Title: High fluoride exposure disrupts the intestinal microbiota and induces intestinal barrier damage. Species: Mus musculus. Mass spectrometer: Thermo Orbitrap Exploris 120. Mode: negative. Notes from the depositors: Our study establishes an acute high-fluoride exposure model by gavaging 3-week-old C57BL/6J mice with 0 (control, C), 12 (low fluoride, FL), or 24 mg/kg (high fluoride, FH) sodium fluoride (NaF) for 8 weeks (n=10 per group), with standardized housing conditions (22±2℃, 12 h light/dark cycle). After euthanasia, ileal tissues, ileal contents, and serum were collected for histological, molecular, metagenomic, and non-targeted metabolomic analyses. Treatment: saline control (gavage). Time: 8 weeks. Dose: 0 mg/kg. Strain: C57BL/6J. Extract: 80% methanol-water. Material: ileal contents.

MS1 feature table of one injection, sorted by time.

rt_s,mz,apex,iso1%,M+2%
274,807.504,6.3e5,-,-
274,90.395,6.2e5,-,-
274,494.311,5.7e5,-,-
274,541.283,5.4e5,-,-
274,536.298,5.2e5,-,-
274,517.283,2.3e6,34,-
274,472.244,1.9e6,-,-
274,523.326,1.8e6,-,-
274,441.240,1.3e6,-,-
274,569.333,1.2e6,-,-
274,931.613,1.1e6,-,-
274,475.266,1.1e6,-,-
274,836.588,9.9e5,-,-
274,285.206,9.4e5,-,-
274,501.321,6.7e5,-,-
274,880.533,5.5e5,-,-
275,549.306,3.5e6,29,-
275,487.305,1.8e6,33,-
275,957.592,1.5e6,49,-
275,287.222,1.1e6,-,-
275,704.903,2.7e6,84,-
275,895.586,1.3e6,-,-
275,887.078,1.1e6,-,-
275,520.363,1.0e6,-,-
275,833.516,6.8e5,-,-
275,383.079,6.1e5,-,-
275,483.295,5.7e5,-,-
275,837.549,2.1e6,-,-
275,381.027,1.6e6,-,-
275,426.293,8.4e5,-,-
275,457.295,7.9e5,-,-
276,816.488,3.6e6,-,-
276,239.165,3.5e6,-,-
276,906.573,2.6e6,-,-
276,629.372,2.1e6,103,-
276,853.543,2.0e6,65,-
276,285.170,1.6e6,-,-
276,823.562,1.6e6,-,-
276,611.423,1.3e6,79,-
276,90.954,9.0e5,-,-
276,505.210,8.7e5,-,-
276,204.145,7.6e5,-,-
276,457.153,7.0e5,-,-
276,523.220,6.9e5,-,-
276,203.894,1.5e6,-,-
276,787.536,8.4e5,-,-
276,409.188,6.0e5,-,-
276,129.019,5.8e5,-,-
276,545.314,5.5e5,-,-
276,425.289,2.2e6,-,-
276,204.139,5.7e5,-,-
276,824.067,2.3e6,-,-
276,132.923,2.0e6,-,-
276,881.085,1.7e6,127,-
276,638.245,1.2e6,-,-
276,824.565,1.1e6,-,-
276,481.316,9.0e5,-,-
277,946.608,3.3e6,66,27
277,255.160,1.3e6,-,-
277,203.888,6.4e5,-,-
277,311.168,6.4e5,-,-
277,425.228,2.2e6,-,-
277,907.580,1.3e6,-,-
277,558.309,1.3e6,-,-
277,467.265,9.9e5,-,-
277,446.290,9.8e5,-,-
277,373.168,7.5e5,-,-
277,834.015,6.7e5,-,-
277,370.168,5.9e5,-,-
277,498.313,5.0e5,-,-
277,102.932,4.8e5,-,-
278,899.550,3.5e6,55,-
278,847.548,1.0e6,-,-
278,491.285,7.2e5,-,-
278,540.322,6.6e5,-,-
278,555.210,6.6e5,-,-
278,407.265,5.5e5,-,-
278,607.129,5.3e5,-,-
278,119.035,4.7e5,-,-
278,897.098,1.1e6,117,-
278,838.550,1.1e6,-,-
278,600.320,9.1e5,-,-
278,501.761,8.6e5,-,-
278,501.287,6.1e5,-,-
278,134.894,2.9e6,-,-
278,403.248,2.8e6,-,-
278,491.264,2.3e6,34,-
278,879.526,2.3e6,52,-
278,578.243,2.0e6,45,-
278,462.322,1.6e6,27,-
278,537.270,1.3e6,-,-
278,962.634,1.0e6,-,-
278,519.343,9.2e5,-,-
278,475.267,8.7e5,-,-
278,108.738,7.8e5,-,-
278,538.282,7.7e5,-,-
278,217.854,6.8e5,-,-
278,449.254,3.5e6,33,-
278,536.304,3.5e6,41,-
278,606.319,3.5e6,39,32
278,439.269,3.0e6,-,-
278,568.327,1.3e6,-,-
278,136.891,1.3e6,-,-
278,506.347,1.3e6,-,-
278,260.108,1.1e6,-,-
278,511.327,1.0e6,-,-
278,509.311,8.4e5,-,-
278,964.613,8.2e5,-,-
278,945.593,5.9e5,-,-
278,489.321,5.6e5,-,-
278,112.985,5.0e5,-,-
278,466.325,4.9e5,-,-
278,128.010,4.7e5,-,-
279,216.853,2.7e6,-,-
279,399.147,1.2e6,-,-
279,295.609,4.8e5,-,-
279,877.512,3.7e6,61,-
279,884.587,3.5e6,68,-
279,809.519,2.9e6,-,-
279,898.538,1.7e6,-,-
279,829.544,1.3e6,56,-
279,499.751,1.3e6,-,-
279,942.576,1.3e6,-,-
279,117.019,6.3e5,-,-
279,515.286,5.7e5,-,-
279,827.528,5.7e5,-,-
279,523.199,3.2e6,-,-
279,937.569,2.9e6,67,-
279,847.512,2.6e6,64,-
279,112.818,6.2e5,-,-
279,101.317,6.2e5,-,-
280,812.458,2.1e6,-,-
280,812.637,1.9e6,-,-
280,202.886,1.0e6,-,-
280,444.241,1.2e6,-,-
280,870.579,9.1e5,-,-
280,833.516,8.3e5,-,-
280,503.194,8.2e5,-,-
280,406.249,6.4e5,-,-
280,468.259,2.0e6,29,-
280,425.730,1.1e6,-,-
280,392.210,8.1e5,-,-
280,203.384,7.2e5,-,-
280,628.865,1.1e6,-,-
281,444.259,1.7e6,-,-
281,852.541,1.4e6,-,-
281,509.208,1.2e6,-,-
281,90.842,1.1e6,-,-
281,203.390,1.0e6,-,-
281,203.641,7.0e5,-,-
281,90.393,3.1e6,-,-
281,629.370,1.8e6,65,-
281,491.285,1.3e6,-,-
281,869.576,1.2e6,-,-
281,505.210,7.7e5,-,-
281,628.363,7.2e5,-,-
281,854.540,5.0e5,-,-
281,117.928,3.4e6,-,-
281,470.275,3.2e6,37,-
281,819.577,1.4e6,-,-
281,611.422,9.7e5,-,-
281,112.937,6.8e5,-,-
281,594.211,5.7e5,-,-
281,132.923,3.6e6,-,-
281,454.246,8.2e5,-,-
282,851.540,3.6e6,-,-
282,90.842,1.3e6,-,-
282,146.922,5.0e5,-,-
282,346.168,4.8e5,-,-
282,446.256,6.3e5,-,-
282,853.541,1.7e6,-,-
282,448.306,1.3e6,-,-
282,831.560,1.3e6,69,-
282,705.405,1.2e6,58,-
282,113.322,9.7e5,-,-
282,872.592,9.6e5,-,-
282,643.402,9.1e5,89,-
283,933.498,1.1e6,74,-
283,837.547,8.4e5,-,-
283,466.226,6.6e5,-,-
283,550.315,6.2e5,-,-
283,906.573,3.6e6,58,20
283,503.173,1.2e6,41,-
283,511.327,1.2e6,-,-
283,873.603,1.1e6,58,-
283,835.531,9.3e5,70,-
283,880.531,8.5e5,-,-
283,703.893,7.5e5,100,-
283,344.189,5.6e5,-,-
283,889.603,5.6e5,-,-
283,932.584,5.5e5,-,-
283,856.591,5.4e5,-,-
283,118.932,5.0e5,-,-
283,939.585,3.7e6,65,18
283,439.224,1.5e6,34,27
283,501.288,1.5e6,-,-
283,552.332,8.8e5,-,-
283,435.274,7.6e5,-,-
283,543.262,5.4e5,-,-
283,608.133,5.3e5,-,-
